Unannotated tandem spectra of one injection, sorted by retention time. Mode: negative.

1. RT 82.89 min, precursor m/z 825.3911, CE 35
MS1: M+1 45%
309.182 100
807.614 33
275.126 22
781.298 11
256.973 10
291.128 10
790.798 8
549.325 8
730.545 7
523.422 6
310.238 6
766.235 5
653.495 5
558.495 5
471.358 5
575.337 5
779.776 5
727.301 5
351.343 4
737.672 4
411.284 4
674.809 4

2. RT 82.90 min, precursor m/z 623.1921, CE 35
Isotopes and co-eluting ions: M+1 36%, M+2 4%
485.201 100
579.461 45
503.210 39
489.192 25
605.414 14
459.217 14
578.793 13
591.317 12
486.327 10
411.175 7
467.183 7
471.310 5
608.278 3
504.303 2
490.219 2

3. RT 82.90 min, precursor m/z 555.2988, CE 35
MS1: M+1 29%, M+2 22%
505.486 100
511.261 21
391.340 16
528.161 14
536.784 12
281.956 8
537.776 6
367.099 5
522.731 4
539.476 4
435.465 2

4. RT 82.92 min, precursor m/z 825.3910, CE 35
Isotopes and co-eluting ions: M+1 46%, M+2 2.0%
309.044 100
308.145 38
807.345 24
275.142 20
533.575 12
257.160 12
274.296 11
791.302 9
779.548 9
781.568 9
591.651 8
679.262 8
291.064 8
256.070 7
549.413 7
555.570 7
729.260 6
601.495 6
747.257 5
789.444 5
763.719 5
503.391 5

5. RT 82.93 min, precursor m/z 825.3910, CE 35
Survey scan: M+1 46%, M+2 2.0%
309.033 100
807.505 33
729.439 12
533.479 11
257.252 10
275.143 8
808.503 8
763.253 7
781.449 7
747.541 7
549.402 6
573.607 6
503.500 6
291.116 5
748.551 5
515.462 5
310.151 5
567.467 5
599.528 4
409.370 4
256.198 4
524.763 4

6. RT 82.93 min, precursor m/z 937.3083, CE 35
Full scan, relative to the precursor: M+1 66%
817.137 100
625.205 57
503.280 51
313.131 14
799.421 12
773.352 7
553.293 5
433.136 5
475.349 4
505.105 4
745.201 3
780.677 2

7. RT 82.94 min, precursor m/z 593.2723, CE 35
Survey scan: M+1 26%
315.194 100
241.092 43
223.078 32
333.075 13
298.930 4
549.435 3
473.439 2

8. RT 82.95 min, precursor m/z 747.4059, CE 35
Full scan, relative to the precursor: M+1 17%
712.065 100
701.382 24
729.255 22
589.251 20
461.139 19
700.760 18
235.101 16
312.152 15
281.203 14
675.960 13
609.137 12
592.633 11
439.446 10
703.454 9
471.405 9
715.768 9
627.904 9
509.726 6
409.423 6
577.189 4
254.881 4
505.516 4

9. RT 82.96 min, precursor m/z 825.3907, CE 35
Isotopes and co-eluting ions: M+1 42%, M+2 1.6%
309.150 100
807.606 29
275.160 17
257.173 17
533.332 11
549.467 7
291.181 6
781.585 6
779.836 5
379.354 5
310.130 5
763.076 5
503.317 5
747.551 5
773.288 4
635.621 4
483.104 4
704.641 4
496.940 3
696.194 3
590.660 3
711.456 3

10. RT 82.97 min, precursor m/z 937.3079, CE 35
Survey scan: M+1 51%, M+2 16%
817.246 100
625.270 51
503.226 46
313.118 10
799.280 8
475.230 7
773.253 6
505.069 4
553.268 4
745.353 3
461.264 3

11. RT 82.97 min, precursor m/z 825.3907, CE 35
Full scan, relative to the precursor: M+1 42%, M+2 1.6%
309.106 100
310.160 46
809.566 38
256.959 27
808.487 26
311.201 20
730.480 15
707.304 13
551.663 13
696.858 13
790.377 13
748.397 13
765.566 12
754.739 12
764.553 11
763.171 11
419.300 10
699.678 9
549.359 8
767.544 8
574.196 8
489.349 8

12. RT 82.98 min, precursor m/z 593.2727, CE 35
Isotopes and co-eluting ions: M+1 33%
315.087 100
241.097 58
222.967 33
277.297 27
333.075 11
575.259 7
574.247 4
413.438 4
549.762 3
505.446 3
548.677 3
458.977 2
533.781 2

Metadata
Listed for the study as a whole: Petroselinum crispum, blank sample
MS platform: LTQ-FT (Thermo Fisher Scientific)
Run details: cultivar: Paramount; treatment: cultivation shelf grown, 15N labeled; tissue: root; organism: Petroselinum crispum
Study: LC-MS analysis of parsley
Repository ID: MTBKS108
